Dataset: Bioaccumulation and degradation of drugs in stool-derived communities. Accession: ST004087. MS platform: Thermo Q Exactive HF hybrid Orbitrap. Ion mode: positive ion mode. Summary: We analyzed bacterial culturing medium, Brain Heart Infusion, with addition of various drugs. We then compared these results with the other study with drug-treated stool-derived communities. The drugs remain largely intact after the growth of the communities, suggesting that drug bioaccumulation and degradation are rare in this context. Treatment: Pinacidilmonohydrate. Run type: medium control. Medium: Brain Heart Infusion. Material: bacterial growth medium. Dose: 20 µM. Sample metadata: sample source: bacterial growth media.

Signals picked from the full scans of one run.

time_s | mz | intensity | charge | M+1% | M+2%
175 | 353.1557 | 4.7e5 | - | - | -
175 | 700.3266 | 4.4e5 | - | - | -
175 | 172.1081 | 4.3e5 | - | - | -
175 | 171.1128 | 4.2e5 | - | - | -
175 | 392.1664 | 4.1e5 | - | - | -
175 | 197.0923 | 4.1e5 | - | - | -
175 | 762.4148 | 3.9e5 | - | - | -
175 | 666.6621 | 3.8e5 | 3 | 131 | -
175 | 445.2774 | 3.8e5 | - | - | -
176 | 253.1297 | 3.9e6 | 1 | 17 | -
176 | 143.1054 | 3.6e6 | - | - | -
176 | 136.5896 | 3.1e6 | - | - | -
176 | 285.2035 | 2.8e6 | - | - | -
176 | 646.3234 | 1.4e6 | - | - | -
176 | 249.1452 | 9.9e5 | - | - | -
176 | 361.2082 | 8.1e5 | - | - | -
176 | 435.1724 | 7.5e5 | - | - | -
176 | 389.1667 | 7.1e5 | - | - | -
176 | 143.6086 | 3.9e5 | - | - | -
176 | 395.2041 | 3.8e5 | - | - | -
176 | 79.0217 | 4.2e6 | - | - | -
176 | 364.0655 | 3.3e6 | - | - | -
176 | 234.1085 | 3.1e6 | - | - | -
176 | 476.1991 | 2.9e6 | 1 | 21 | -
176 | 361.2198 | 1.2e6 | - | - | -
176 | 95.0608 | 1.2e6 | - | - | -
176 | 589.3101 | 1.0e6 | 2 | 71 | -
176 | 251.1917 | 9.2e5 | - | - | -
176 | 400.7189 | 7.8e5 | - | - | -
176 | 93.0451 | 7.2e5 | - | - | -
176 | 152.0568 | 6.9e5 | - | - | -
176 | 334.1801 | 5.3e5 | - | - | -
176 | 342.1772 | 5.1e5 | - | - | -
177 | 272.1718 | 4.5e6 | 1 | 10 | -
177 | 157.0744 | 3.9e6 | - | - | -
177 | 446.2610 | 2.8e6 | 1 | 25 | -
177 | 84.0812 | 2.3e6 | - | - | -
177 | 374.2397 | 1.9e6 | - | - | -
177 | 260.1718 | 1.4e6 | - | - | -
177 | 695.6736 | 1.3e6 | 3 | 69 | -
